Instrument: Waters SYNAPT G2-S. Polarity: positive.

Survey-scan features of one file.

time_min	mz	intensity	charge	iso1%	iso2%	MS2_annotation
6.75	373.273	6.2e3	-	-	-
6.75	181.011	4.4e3	-	-	-
6.75	289.105	3.8e3	-	-	-
6.75	135.117	3.6e3	-	-	-
6.75	393.224	3.5e3	-	-	-
6.75	271.169	3.3e3	-	-	-
6.75	323.183	3.1e3	-	-	-
6.75	267.122	2.9e3	-	-	-
6.75	315.179	2.9e3	-	-	-
6.81	237.148	2.9e4	-	-	-
6.81	591.312	2.7e4	-	-	-
6.81	377.154	2.2e4	-	-	-
6.81	357.278	1.6e4	-	-	-
6.81	485.234	1.3e4	-	-	-
6.81	369.151	9.6e3	-	-	-
6.81	487.229	6.8e3	-	-	-
6.81	509.233	6.0e3	-	-	-
6.81	607.306	4.7e3	-	-	-
6.81	517.239	4.2e3	-	-	-
6.81	515.224	4.2e3	-	-	-
6.81	491.260	4.1e3	-	-	-
6.81	391.208	3.5e3	-	-	-
6.81	195.138	2.8e3	-	-	-
6.89	328.248	6.9e5	1	16	-
6.89	393.151	2.0e4	-	-	-
6.89	415.193	1.5e4	-	-	-
6.89	455.224	5.2e3	-	-	-
6.89	261.109	4.9e3	-	-	-
6.89	503.260	3.9e3	-	-	-
6.89	172.976	3.7e3	-	-	-
6.89	537.265	3.1e3	1	38	-
6.89	300.159	2.9e3	-	-	-
6.95	255.210	8.7e4	-	-	-	C19H27+
6.95	441.208	6.6e4	1	20	-
6.95	340.248	4.8e4	-	-	-
6.95	291.120	4.0e4	-	-	-
6.95	251.127	1.6e4	-	-	-
6.95	265.178	8.9e3	-	-	-
6.95	479.223	8.1e3	-	-	-
6.95	651.369	7.4e3	-	-	-
6.95	215.180	5.8e3	-	-	-
6.95	199.148	5.0e3	-	-	-
6.95	189.164	4.7e3	-	-	-
6.95	305.173	4.5e3	-	-	-
6.95	173.133	3.8e3	-	-	-
6.95	213.163	2.9e3	-	-	-
7.03	511.250	1.3e4	1	31	-
7.03	384.273	5.5e3	-	-	-
7.03	163.148	5.4e3	-	-	-
7.03	523.286	4.3e3	-	-	-
7.09	414.299	5.1e4	1	28	-
7.09	487.248	4.0e3	-	-	-
7.09	325.162	3.6e3	-	-	-
7.17	513.266	5.9e4	1	23	-
7.17	342.263	3.7e4	1	22	-
7.17	443.224	1.6e4	-	-	-
7.17	355.263	1.2e4	-	-	-
7.17	279.231	8.2e3	-	-	-
7.17	337.236	4.5e3	-	-	-
7.17	437.252	4.4e3	-	-	-
7.17	373.273	4.3e3	-	-	-
7.17	250.178	4.1e3	-	-	-
7.17	337.251	3.9e3	-	-	-
7.17	455.262	3.0e3	-	-	-
7.17	267.193	2.8e3	-	-	-
7.23	357.278	1.4e4	-	-	-
7.23	455.224	1.2e4	-	-	-
7.29	288.289	7.0e4	-	-	-
7.29	517.275	3.5e3	-	-	-
7.29	271.188	3.2e3	-	-	-
7.37	437.214	1.3e4	-	-	-
7.37	419.203	9.5e3	1	25	-
7.37	203.180	4.8e3	-	-	-
7.37	477.209	3.7e3	-	-	-
7.37	359.183	3.5e3	-	-	-
7.43	515.281	1.0e4	-	-	-
7.51	416.315	5.2e4	-	-	-
7.51	493.275	7.6e3	1	29	-
7.51	449.250	7.4e3	1	24	-
7.51	537.302	6.0e3	-	-	-
7.57	350.254	2.9e3	1	32	-
7.65	491.261	2.8e3	-	-	-
7.70	367.208	3.1e3	-	-	-
7.84	239.162	3.5e3	-	-	-
8.03	337.105	5.4e3	1	17	-
8.03	307.188	4.3e3	-	-	-
8.11	359.240	4.0e4	1	17	-
8.11	332.331	1.7e4	1	22	-
8.17	241.178	8.1e3	-	-	-
8.37	289.155	3.4e3	-	-	-
8.58	365.135	8.0e4	1	20	-
8.58	335.219	3.6e3	-	-	-
8.64	335.125	1.4e5	-	-	-
8.64	313.234	1.1e4	-	-	-
8.64	269.209	5.1e3	-	-	-
8.70	566.329	5.5e3	-	-	-
8.70	279.193	2.9e3	1	24	-
8.78	301.141	3.2e4	-	-	-
8.78	661.393	1.3e4	-	-	-
8.78	617.368	7.0e3	-	-	-
8.84	529.315	1.1e4	-	-	-
8.84	595.352	5.2e3	-	-	-
8.84	507.803	3.2e3	-	-	-
8.91	771.485	1.8e4	-	-	-
8.91	815.510	1.8e4	-	-	-
8.97	283.224	1.6e4	-	-	-
8.97	683.433	1.5e4	-	-	-
8.97	327.250	9.6e3	-	-	-
8.97	678.479	4.8e3	-	-	-
8.97	228.232	3.0e3	-	-	-
9.05	331.224	7.5e3	1	19	-
9.05	375.250	5.3e3	-	-	-
9.05	350.266	3.9e3	-	-	-
9.05	419.276	2.9e3	-	-	-
9.11	309.203	3.8e4	1	16	-
9.11	363.250	4.7e3	-	-	-
9.25	677.479	1.1e4	-	-	-
9.25	577.517	9.6e3	1	36	8
9.25	603.533	8.7e3	1	47	14
9.31	341.266	3.9e4	1	20	-
9.31	297.240	2.5e4	1	16	-
9.31	385.292	1.9e4	1	22	-
9.31	429.318	7.0e3	-	-	-
9.39	173.079	7.8e3	1	10	-
9.44	311.255	4.1e4	1	18	-
9.44	229.141	4.2e3	1	24	-
9.52	355.281	1.0e4	1	22	-
9.52	124.087	7.8e3	-	-	-
9.52	170.097	5.5e3	1	17	-
9.52	256.263	4.3e3	-	-	-
9.52	144.102	2.8e3	-	-	-
9.58	337.234	8.0e3	-	-	-
9.58	399.307	4.9e3	1	19	-
9.58	217.105	4.7e3	1	14	-
9.58	443.334	4.5e3	-	-	-
9.58	487.359	2.8e3	-	-	-
9.77	325.271	5.5e3	1	26	-
9.90	369.297	7.7e3	-	-	-
9.90	413.322	3.9e3	-	-	-
10.04	466.318	1.5e4	-	-	-
10.04	550.627	3.0e3	1	40	-
10.44	524.360	1.9e4	-	-	-
10.63	393.297	2.1e4	1	26	-
10.63	413.265	4.8e3	1	18	-
10.69	553.380	1.2e4	2	64	-
10.96	582.401	8.5e3	2	70	-
11.09	441.296	3.2e3	1	27	6
11.28	611.422	6.4e3	-	-	-
11.28	608.944	2.7e3	2	62	-
11.60	640.442	3.4e3	2	60	-
12.24	610.182	3.8e3	1	34	28
13.30	604.537	2.9e3	-	-	-
13.43	101.950	4.4e3	-	-	-
13.43	130.959	4.3e3	-	-	-
13.51	131.930	4.8e3	-	-	-
13.71	113.964	1.7e4	1	5	-
13.90	137.988	8.6e3	1	8	-
14.03	112.956	3.4e3	-	-	-
